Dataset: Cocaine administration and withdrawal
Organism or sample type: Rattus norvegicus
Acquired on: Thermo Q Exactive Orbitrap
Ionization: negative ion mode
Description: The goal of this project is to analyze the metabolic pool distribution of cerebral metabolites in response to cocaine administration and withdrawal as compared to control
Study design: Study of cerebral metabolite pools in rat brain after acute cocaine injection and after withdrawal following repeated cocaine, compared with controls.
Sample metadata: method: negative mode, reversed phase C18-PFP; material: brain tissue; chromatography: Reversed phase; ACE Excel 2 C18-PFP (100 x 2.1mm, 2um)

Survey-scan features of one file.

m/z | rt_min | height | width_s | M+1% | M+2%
552.9 | 0.69 | 3.2e4 | 4 | - | -
536.9 | 0.69 | 2.3e4 | 5 | - | -
692.8 | 0.69 | 2.1e4 | 2 | - | -
211.1 | 0.69 | 1.7e4 | 5 | - | -
176.2 | 0.69 | 1.3e4 | 2 | - | -
111.2 | 0.69 | 9.5e3 | 4 | - | -
882.9 | 0.70 | 3.5e4 | 2 | - | -
698.7 | 0.70 | 3.1e4 | 5 | - | -
530.9 | 0.70 | 2.9e4 | 3 | - | -
516.1 | 0.70 | 2.5e4 | 4 | - | -
676.2 | 0.70 | 2.3e4 | 3 | - | -
875.8 | 0.70 | 1.9e4 | 5 | - | -
844.5 | 0.70 | 1.7e4 | 2 | - | -
190.1 | 0.70 | 8.7e3 | 1 | - | -
490.9 | 0.70 | 7.3e3 | 4 | - | -
196.1 | 0.70 | 5.8e3 | 2 | - | -
322.0 | 0.71 | 3.4e4 | 2 | - | -
502.1 | 0.71 | 2.5e4 | 2 | - | -
811.8 | 0.71 | 2.2e4 | 4 | - | -
705.1 | 0.71 | 1.6e4 | 4 | - | -
715.8 | 0.71 | 1.3e4 | 2 | - | -
824.1 | 0.71 | 1.3e4 | 3 | - | -
970.1 | 0.71 | 1.2e4 | 1 | - | -
898.2 | 0.71 | 1.1e4 | 2 | - | -
701.9 | 0.71 | 1.1e4 | 3 | - | -
243.1 | 0.71 | 7.9e3 | 2 | - | -
774.9 | 0.71 | 6.8e3 | 3 | - | -
947.8 | 0.71 | 3.1e4 | 2 | 45 | -
985.7 | 0.71 | 1.6e4 | 2 | - | -
976.0 | 0.71 | 1.2e4 | 2 | 22 | -
963.7 | 0.71 | 1.0e4 | 2 | - | -
979.1 | 0.71 | 9.8e3 | 3 | 85 | -
614.0 | 0.71 | 6.6e3 | 3 | - | -
779.2 | 0.72 | 2.5e4 | 3 | - | -
617.9 | 0.72 | 1.9e4 | 3 | - | -
940.9 | 0.72 | 1.9e4 | 2 | - | -
321.4 | 0.72 | 1.7e4 | 2 | - | -
599.9 | 0.72 | 1.6e4 | 2 | - | -
611.2 | 0.72 | 1.4e4 | 5 | - | -
805.0 | 0.72 | 1.3e4 | 2 | - | -
870.1 | 0.72 | 1.3e4 | 2 | 60 | -
247.1 | 0.72 | 7.4e3 | 2 | - | -
192.1 | 0.72 | 7.0e3 | 3 | - | -
664.3 | 0.72 | 6.4e3 | 3 | - | -
598.9 | 0.73 | 2.4e4 | 2 | - | -
714.9 | 0.73 | 2.4e4 | 1 | - | -
444.1 | 0.73 | 2.0e4 | 2 | - | -
941.9 | 0.73 | 1.9e4 | 3 | - | -
959.9 | 0.73 | 1.3e4 | 3 | - | -
97.0 | 0.73 | 1.3e4 | 6 | - | -
857.0 | 0.73 | 1.0e4 | 2 | - | -
992.0 | 0.73 | 8.5e3 | 2 | - | -
703.0 | 0.73 | 8.1e3 | 3 | 60 | -
378.4 | 0.73 | 6.9e3 | 3 | - | -
793.9 | 0.73 | 6.6e3 | 3 | - | -
512.1 | 0.73 | 5.8e3 | 3 | - | -
671.0 | 0.73 | 2.2e4 | 3 | - | -
561.9 | 0.73 | 1.5e4 | 3 | - | -
456.1 | 0.73 | 1.1e4 | 2 | - | -
423.3 | 0.73 | 9.3e3 | 3 | - | -
538.4 | 0.73 | 6.8e3 | 3 | - | -
658.1 | 0.74 | 2.4e4 | 7 | - | -
207.8 | 0.74 | 1.7e4 | 3 | - | -
362.1 | 0.74 | 1.6e4 | 3 | - | -
283.2 | 0.74 | 1.1e4 | 3 | - | -
846.9 | 0.74 | 6.3e3 | 2 | - | -
606.0 | 0.75 | 2.9e4 | 3 | 29 | -
233.2 | 0.75 | 1.6e4 | 3 | 19 | -
159.1 | 0.75 | 1.2e4 | 3 | - | -
219.6 | 0.75 | 8.3e3 | 4 | - | -
188.1 | 0.75 | 7.6e3 | 4 | - | -
316.2 | 0.76 | 3.3e4 | 3 | 26 | 16
365.1 | 0.76 | 1.9e4 | 4 | - | -
443.1 | 0.76 | 7.6e3 | 6 | - | -
144.0 | 0.77 | 1.7e4 | 3 | - | -
242.1 | 0.77 | 6.1e3 | 3 | - | -
274.1 | 0.78 | 1.3e4 | 3 | - | -
527.9 | 0.78 | 1.3e4 | 3 | - | -
278.2 | 0.78 | 1.2e4 | 3 | 23 | -
478.8 | 0.78 | 1.1e4 | 2 | - | -
414.1 | 0.78 | 9.2e3 | 3 | - | -
649.1 | 0.78 | 8.9e3 | 4 | 40 | -
398.2 | 0.78 | 8.2e3 | 3 | - | -
372.2 | 0.78 | 8.2e3 | 5 | - | -
531.9 | 0.78 | 7.9e3 | 1 | - | -
529.0 | 0.78 | 7.8e3 | 4 | - | -
464.2 | 0.78 | 6.9e3 | 2 | - | -
421.0 | 0.78 | 6.3e3 | 2 | - | -
275.2 | 0.78 | 6.3e3 | 3 | - | -
160.1 | 0.78 | 1.9e4 | 3 | - | -
351.1 | 0.78 | 1.2e4 | 3 | - | -
648.1 | 0.78 | 1.2e4 | 3 | - | -
545.2 | 0.78 | 8.5e3 | 3 | - | -
610.1 | 0.78 | 8.0e3 | 3 | - | -
366.0 | 0.78 | 7.1e3 | 4 | - | -
251.1 | 0.78 | 7.1e3 | 3 | - | -
291.1 | 0.78 | 6.0e3 | 3 | - | -
399.3 | 0.78 | 5.8e3 | 2 | - | -
771.0 | 0.79 | 2.6e4 | 2 | - | -
299.1 | 0.79 | 1.8e4 | 3 | 23 | -
239.2 | 0.79 | 1.6e4 | 4 | - | -
757.8 | 0.79 | 1.5e4 | 2 | 22 | -
305.1 | 0.79 | 8.2e3 | 3 | - | -
795.0 | 0.79 | 7.4e3 | 4 | 41 | -
216.1 | 0.79 | 6.9e3 | 3 | - | -
441.2 | 0.79 | 6.8e3 | 3 | 40 | -
296.2 | 0.79 | 6.1e3 | 2 | - | -
485.0 | 0.80 | 1.6e4 | 6 | 41 | -
604.9 | 0.80 | 9.4e3 | 2 | - | -
548.4 | 0.80 | 8.8e3 | 4 | - | -
760.1 | 0.80 | 8.2e3 | 2 | 48 | -
217.1 | 0.80 | 5.9e3 | 3 | - | -
256.2 | 0.81 | 3.3e4 | 2 | 15 | 9
383.3 | 0.81 | 3.0e4 | 2 | 20 | 15
425.1 | 0.81 | 2.9e4 | 2 | 43 | -
601.2 | 0.81 | 2.5e4 | 3 | 18 | 12
756.2 | 0.81 | 2.4e4 | 2 | - | -
335.2 | 0.81 | 2.3e4 | 2 | - | -
424.3 | 0.81 | 1.4e4 | 3 | - | -
844.9 | 0.81 | 1.3e4 | 2 | 60 | 17
85.0 | 0.81 | 7.1e3 | 3 | - | -
564.9 | 0.81 | 6.8e3 | 3 | - | -
892.9 | 0.81 | 1.5e4 | 2 | 45 | 13
549.1 | 0.81 | 1.5e4 | 4 | 39 | 17
194.1 | 0.81 | 7.8e3 | 5 | - | -
201.1 | 0.81 | 7.5e3 | 3 | - | -
705.1 | 0.81 | 6.9e3 | 1 | - | -
525.1 | 0.81 | 6.7e3 | 2 | - | -
563.0 | 0.81 | 5.9e3 | 4 | - | -
181.1 | 0.82 | 8.0e3 | 3 | - | -
700.0 | 0.82 | 7.4e3 | 3 | - | -
292.2 | 0.83 | 1.8e4 | 2 | 15 | 14
701.0 | 0.83 | 6.0e3 | 2 | 38 | -
325.2 | 0.84 | 9.4e3 | 2 | 32 | -
238.1 | 0.84 | 9.4e3 | 2 | - | -
206.1 | 0.84 | 1.6e4 | 2 | 12 | -
647.0 | 0.84 | 1.5e4 | 2 | - | -
236.1 | 0.84 | 1.3e4 | 3 | - | -
215.1 | 0.84 | 1.1e4 | 2 | - | -
422.2 | 0.84 | 6.1e3 | 2 | - | -
125.0 | 0.84 | 5.9e3 | 2 | - | -
970.2 | 0.85 | 8.3e3 | 2 | 65 | -
763.2 | 0.86 | 2.0e4 | 8 | 32 | -
359.2 | 0.86 | 1.4e4 | 2 | 22 | 9
768.1 | 0.86 | 1.1e4 | 2 | - | -
710.7 | 0.86 | 1.0e4 | 2 | - | -
820.1 | 0.86 | 9.5e3 | 3 | - | -
545.3 | 0.86 | 8.8e3 | 3 | - | -
845.0 | 0.86 | 8.3e3 | 2 | - | -
782.1 | 0.86 | 8.2e3 | 2 | 50 | -
276.1 | 0.86 | 7.2e3 | 2 | 21 | -
604.9 | 0.87 | 1.7e4 | 3 | - | -
839.2 | 0.87 | 1.6e4 | 3 | 32 | 13
703.0 | 0.87 | 8.9e3 | 2 | 29 | -
332.2 | 0.87 | 7.7e3 | 3 | - | -
245.2 | 0.87 | 6.9e3 | 3 | - | -
172.1 | 0.88 | 2.5e4 | 2 | - | -
262.1 | 0.88 | 1.9e4 | 2 | 15 | -
387.0 | 0.88 | 1.7e4 | 2 | 20 | -
838.1 | 0.88 | 1.5e4 | 3 | - | -
455.9 | 0.88 | 7.1e3 | 1 | 19 | -
108.0 | 0.88 | 7.1e3 | 2 | - | -
248.1 | 0.88 | 6.5e3 | 2 | - | -
567.1 | 0.89 | 1.1e4 | 2 | 45 | -
389.0 | 0.89 | 7.4e3 | 2 | 28 | -
237.2 | 0.89 | 6.0e3 | 3 | - | -
343.2 | 0.89 | 6.0e3 | 2 | 22 | -
318.1 | 0.90 | 9.1e3 | 2 | - | -
831.0 | 0.90 | 1.4e4 | 2 | 30 | 18
199.1 | 0.91 | 6.5e3 | 5 | - | -
604.9 | 0.92 | 1.4e4 | 2 | - | -
333.1 | 0.92 | 6.0e3 | 3 | - | -
587.0 | 0.93 | 1.0e4 | 4 | - | -
647.1 | 0.93 | 7.5e3 | 3 | 41 | -
346.3 | 0.93 | 6.6e3 | 2 | - | -
190.0 | 0.93 | 1.3e4 | 2 | - | -
862.1 | 0.93 | 7.1e3 | 2 | 30 | 23
265.1 | 0.94 | 1.1e4 | 2 | 18 | -
196.1 | 0.94 | 1.0e4 | 3 | - | -
200.2 | 0.94 | 6.7e3 | 3 | - | -
949.0 | 0.95 | 1.4e4 | 2 | 30 | -
357.1 | 0.95 | 1.2e4 | 2 | - | -
288.1 | 0.95 | 7.2e3 | 2 | 25 | -
187.1 | 0.96 | 1.4e4 | 3 | 18 | -
971.1 | 0.96 | 9.4e3 | 2 | 34 | 26
205.1 | 0.96 | 7.7e3 | 3 | 17 | -
160.0 | 0.96 | 6.1e3 | 2 | - | -
589.1 | 0.97 | 2.2e4 | 1 | - | -
542.2 | 0.97 | 6.0e3 | 2 | 32 | 23
372.1 | 0.97 | 2.7e4 | 2 | 13 | -
245.1 | 0.97 | 1.2e4 | 2 | - | -
226.1 | 0.97 | 1.2e4 | 2 | 25 | -
193.1 | 0.98 | 7.0e3 | 3 | - | -
243.1 | 0.99 | 3.1e4 | 2 | 18 | -
255.1 | 0.99 | 1.5e4 | 2 | - | -
767.0 | 0.99 | 1.2e4 | 5 | - | -
872.9 | 0.99 | 6.7e3 | 3 | 38 | -
111.0 | 1.00 | 3.2e4 | 2 | - | -
413.1 | 1.00 | 2.5e4 | 4 | - | -
849.0 | 1.00 | 6.1e3 | 3 | 42 | -
192.1 | 1.01 | 8.4e3 | 3 | - | -
249.0 | 1.01 | 8.3e3 | 2 | 29 | -
299.2 | 1.01 | 6.0e3 | 3 | - | -
925.2 | 1.03 | 2.2e4 | 11 | 40 | -
975.5 | 1.03 | 1.4e4 | 3 | - | -
259.2 | 1.03 | 1.1e4 | 2 | 17 | -
262.1 | 1.03 | 7.3e3 | 2 | 13 | 27
791.3 | 1.04 | 2.4e4 | 2 | 11 | 8
230.1 | 1.04 | 1.3e4 | 2 | - | -
303.0 | 1.04 | 1.2e4 | 4 | 19 | -
154.1 | 1.04 | 1.1e4 | 4 | - | -
362.1 | 1.04 | 8.6e3 | 2 | - | -
376.2 | 1.04 | 6.8e3 | 2 | - | -
631.1 | 1.04 | 6.1e3 | 2 | 53 | 21
397.1 | 1.04 | 3.2e4 | 3 | 20 | 13
405.1 | 1.04 | 3.0e4 | 3 | 20 | 17
121.0 | 1.04 | 2.3e4 | 4 | - | -
245.1 | 1.04 | 1.9e4 | 2 | 18 | -
918.2 | 1.04 | 1.2e4 | 2 | 37 | -
271.1 | 1.04 | 8.8e3 | 3 | - | -
628.1 | 1.04 | 6.5e3 | 2 | 40 | -
447.1 | 1.04 | 6.2e3 | 2 | 21 | -
253.0 | 1.05 | 2.9e4 | 3 | - | -
402.1 | 1.05 | 1.9e4 | 3 | 24 | -
145.0 | 1.05 | 9.9e3 | 2 | - | -
337.1 | 1.05 | 6.4e3 | 2 | - | -
217.1 | 1.06 | 7.9e3 | 5 | - | -
242.1 | 1.07 | 9.9e3 | 2 | - | -
254.1 | 1.08 | 1.7e4 | 2 | - | -
362.1 | 1.08 | 6.4e3 | 2 | - | -
767.0 | 1.10 | 1.3e4 | 3 | 31 | -
865.0 | 1.11 | 6.3e3 | 5 | - | -
299.1 | 1.11 | 2.8e4 | 2 | 12 | -
286.1 | 1.12 | 1.2e4 | 2 | 18 | -
168.1 | 1.12 | 1.1e4 | 2 | - | -
276.1 | 1.13 | 2.3e4 | 4 | - | -
322.2 | 1.13 | 9.7e3 | 2 | 28 | 13
553.0 | 1.13 | 8.9e3 | 3 | 29 | 13
577.3 | 1.14 | 3.2e4 | 3 | 21 | 5
170.1 | 1.15 | 7.6e3 | 2 | - | -
233.0 | 1.15 | 1.2e4 | 3 | - | -
361.1 | 1.17 | 8.2e3 | 2 | - | -
494.2 | 1.18 | 3.4e4 | 3 | 15 | -
359.1 | 1.18 | 8.4e3 | 2 | - | -
929.1 | 1.18 | 7.5e3 | 2 | 39 | 21
187.1 | 1.18 | 6.7e3 | 2 | - | -
135.0 | 1.19 | 3.0e4 | 3 | 9 | -
216.1 | 1.19 | 1.2e4 | 2 | 23 | -
358.1 | 1.20 | 1.3e4 | 2 | - | -
180.1 | 1.20 | 6.2e3 | 3 | - | -
544.2 | 1.21 | 7.5e3 | 4 | 36 | -
191.1 | 1.23 | 7.9e3 | 3 | - | -
277.1 | 1.24 | 7.2e3 | 3 | - | -
223.1 | 1.25 | 3.3e4 | 3 | 14 | -
236.1 | 1.25 | 1.4e4 | 3 | - | -
206.1 | 1.25 | 8.0e3 | 3 | 24 | -
466.0 | 1.25 | 6.6e3 | 2 | - | -
230.2 | 1.27 | 8.6e3 | 3 | - | -
461.2 | 1.28 | 1.4e4 | 2 | 25 | -
396.2 | 1.29 | 7.0e3 | 2 | - | -
335.1 | 1.29 | 5.9e3 | 2 | 31 | -
576.0 | 1.30 | 1.4e4 | 3 | 15 | 15
280.2 | 1.31 | 6.4e3 | 2 | - | -
398.3 | 1.31 | 2.5e4 | 2 | 15 | 4
137.0 | 1.31 | 8.3e3 | 2 | - | -
273.2 | 1.32 | 1.6e4 | 2 | - | -
582.3 | 1.32 | 8.4e3 | 2 | 26 | -
499.2 | 1.32 | 6.6e3 | 3 | 49 | 21
491.1 | 1.32 | 5.9e3 | 3 | 49 | -
370.1 | 1.33 | 2.6e4 | 2 | 17 | 6
473.0 | 1.33 | 1.1e4 | 1 | - | -
855.7 | 1.33 | 6.3e3 | 2 | - | -
385.2 | 1.34 | 2.0e4 | 2 | 27 | -
802.8 | 1.34 | 2.0e4 | 2 | - | -
738.9 | 1.34 | 2.0e4 | 3 | 15 | 4
329.1 | 1.34 | 1.4e4 | 1 | - | -
515.1 | 1.34 | 9.3e3 | 2 | 43 | -
884.3 | 1.34 | 9.3e3 | 2 | - | -
344.1 | 1.35 | 3.3e4 | 2 | 23 | -
883.7 | 1.35 | 2.5e4 | 2 | - | -
876.7 | 1.35 | 8.6e3 | 2 | 24 | -
148.1 | 1.35 | 7.4e3 | 2 | - | -
840.9 | 1.35 | 7.1e3 | 3 | - | -
116.1 | 1.35 | 2.0e4 | 2 | 16 | -
362.1 | 1.35 | 1.8e4 | 2 | - | -
958.8 | 1.35 | 1.1e4 | 2 | - | -
858.0 | 1.35 | 9.8e3 | 2 | 43 | -
841.4 | 1.35 | 6.8e3 | 3 | - | -
599.4 | 1.36 | 6.2e3 | 2 | 45 | 15
274.1 | 1.37 | 3.4e4 | 2 | 18 | 9
661.9 | 1.37 | 1.6e4 | 3 | - | -
358.1 | 1.37 | 1.5e4 | 2 | - | -
869.2 | 1.37 | 6.0e3 | 3 | - | -
340.1 | 1.38 | 9.1e3 | 2 | - | -
260.2 | 1.38 | 8.3e3 | 2 | - | -
440.2 | 1.38 | 6.3e3 | 2 | 46 | -
438.0 | 1.38 | 3.5e4 | 2 | - | -
194.1 | 1.38 | 3.0e4 | 2 | 20 | -
183.0 | 1.39 | 1.2e4 | 2 | - | -
149.0 | 1.39 | 1.1e4 | 2 | - | -
201.1 | 1.39 | 8.0e3 | 2 | - | -
289.0 | 1.39 | 7.5e3 | 2 | - | -
341.1 | 1.39 | 6.8e3 | 2 | - | -
197.1 | 1.39 | 6.8e3 | 3 | - | -
178.2 | 1.39 | 6.2e3 | 3 | - | -
578.5 | 1.39 | 6.1e3 | 2 | 18 | -
386.1 | 1.40 | 2.5e4 | 1 | 18 | -
344.2 | 1.40 | 2.3e4 | 2 | 27 | -
155.0 | 1.40 | 1.5e4 | 2 | 20 | -
587.8 | 1.40 | 1.0e4 | 2 | - | -
190.0 | 1.40 | 7.9e3 | 2 | - | -
281.2 | 1.40 | 7.6e3 | 2 | - | -
264.0 | 1.40 | 5.8e3 | 2 | - | -
329.1 | 1.40 | 3.3e4 | 2 | 14 | -
423.0 | 1.40 | 3.0e4 | 2 | 44 | 10
173.0 | 1.40 | 6.3e3 | 3 | - | -
381.2 | 1.41 | 2.5e4 | 1 | 28 | -
404.1 | 1.41 | 1.0e4 | 2 | - | -
298.2 | 1.41 | 7.1e3 | 3 | - | -
528.8 | 1.42 | 1.8e4 | 2 | 25 | -
146.1 | 1.42 | 1.6e4 | 2 | 13 | -
88.0 | 1.42 | 1.1e4 | 2 | - | -
116.1 | 1.42 | 8.0e3 | 3 | - | -
461.3 | 1.42 | 6.0e3 | 3 | - | -
436.4 | 1.43 | 2.9e4 | 2 | - | -
125.0 | 1.44 | 1.1e4 | 2 | 11 | -
204.0 | 1.45 | 3.2e4 | 2 | 16 | 21
454.2 | 1.45 | 1.5e4 | 2 | 34 | -
290.1 | 1.45 | 9.4e3 | 2 | 21 | -
160.0 | 1.45 | 8.7e3 | 2 | - | -
201.1 | 1.45 | 6.9e3 | 2 | - | -
317.1 | 1.45 | 8.3e3 | 2 | - | -
400.2 | 1.45 | 8.1e3 | 3 | - | -
494.9 | 1.46 | 1.7e4 | 2 | 27 | 21
236.2 | 1.46 | 1.2e4 | 2 | 21 | 25
224.1 | 1.46 | 1.0e4 | 2 | - | -
453.3 | 1.46 | 9.4e3 | 2 | - | -
272.1 | 1.46 | 9.3e3 | 2 | - | -
243.1 | 1.47 | 3.4e4 | 2 | 22 | -
394.1 | 1.47 | 9.1e3 | 2 | - | -
506.2 | 1.47 | 7.3e3 | 1 | 29 | -
167.0 | 1.48 | 1.8e4 | 3 | 16 | -
440.2 | 1.48 | 1.2e4 | 2 | - | -
351.1 | 1.48 | 6.1e3 | 6 | - | -
221.2 | 1.48 | 3.1e4 | 2 | 8 | -
324.2 | 1.48 | 2.3e4 | 2 | 18 | 12
465.2 | 1.48 | 1.2e4 | 2 | - | -
219.1 | 1.48 | 9.8e3 | 2 | - | -
540.9 | 1.48 | 8.9e3 | 2 | - | -
757.9 | 1.48 | 6.8e3 | 2 | 38 | -
289.1 | 1.49 | 1.5e4 | 2 | - | -
350.1 | 1.50 | 2.9e4 | 4 | - | -
622.0 | 1.50 | 2.6e4 | 3 | - | -
206.0 | 1.50 | 2.4e4 | 2 | 17 | -
259.2 | 1.50 | 1.4e4 | 2 | 21 | -
419.2 | 1.50 | 1.1e4 | 2 | - | -
302.1 | 1.50 | 1.1e4 | 2 | - | -
475.2 | 1.50 | 9.4e3 | 2 | - | -
301.1 | 1.50 | 6.5e3 | 2 | - | -
612.2 | 1.50 | 5.9e3 | 2 | 31 | -
274.1 | 1.51 | 2.4e4 | 2 | - | -
229.2 | 1.51 | 9.0e3 | 2 | - | -
700.2 | 1.51 | 8.7e3 | 2 | 27 | 25
257.1 | 1.52 | 2.7e4 | 2 | 23 | -
679.9 | 1.52 | 1.7e4 | 2 | - | -
503.1 | 1.52 | 1.6e4 | 3 | 21 | -
476.2 | 1.52 | 1.5e4 | 2 | 34 | 13
755.8 | 1.52 | 1.4e4 | 2 | - | -
228.1 | 1.52 | 9.1e3 | 3 | - | -
305.2 | 1.52 | 9.1e3 | 2 | - | -
111.1 | 1.52 | 9.0e3 | 2 | - | -
606.2 | 1.52 | 7.6e3 | 2 | - | -
663.0 | 1.52 | 7.1e3 | 2 | 48 | -
227.1 | 1.52 | 6.9e3 | 2 | - | -
427.1 | 1.52 | 5.9e3 | 3 | - | -
629.1 | 1.52 | 1.0e4 | 2 | 23 | -
627.1 | 1.52 | 8.6e3 | 2 | 57 | -
451.1 | 1.52 | 6.8e3 | 3 | - | -
605.2 | 1.52 | 6.4e3 | 1 | - | -
468.1 | 1.52 | 5.9e3 | 2 | - | -
736.1 | 1.53 | 3.2e4 | 1 | 23 | -
681.1 | 1.53 | 2.4e4 | 3 | 41 | 9
444.2 | 1.53 | 1.2e4 | 2 | - | -
279.2 | 1.53 | 8.8e3 | 2 | - | -
330.2 | 1.54 | 2.0e4 | 2 | 23 | -
865.7 | 1.54 | 1.1e4 | 2 | 26 | -
329.5 | 1.54 | 9.3e3 | 1 | - | -
256.2 | 1.54 | 7.3e3 | 4 | - | -
359.1 | 1.54 | 6.7e3 | 2 | - | -
712.1 | 1.54 | 6.6e3 | 2 | - | -
542.9 | 1.54 | 3.3e4 | 1 | 28 | -
551.1 | 1.54 | 7.8e3 | 3 | - | -
557.2 | 1.54 | 7.3e3 | 2 | 49 | -
719.2 | 1.54 | 6.9e3 | 3 | 47 | -
632.9 | 1.54 | 5.9e3 | 3 | 60 | -
859.0 | 1.55 | 2.7e4 | 2 | 40 | 12
688.0 | 1.55 | 6.2e3 | 2 | 52 | 25
591.2 | 1.56 | 2.3e4 | 2 | 35 | 11
229.0 | 1.56 | 2.1e4 | 2 | 19 | -
420.1 | 1.56 | 1.7e4 | 2 | - | -
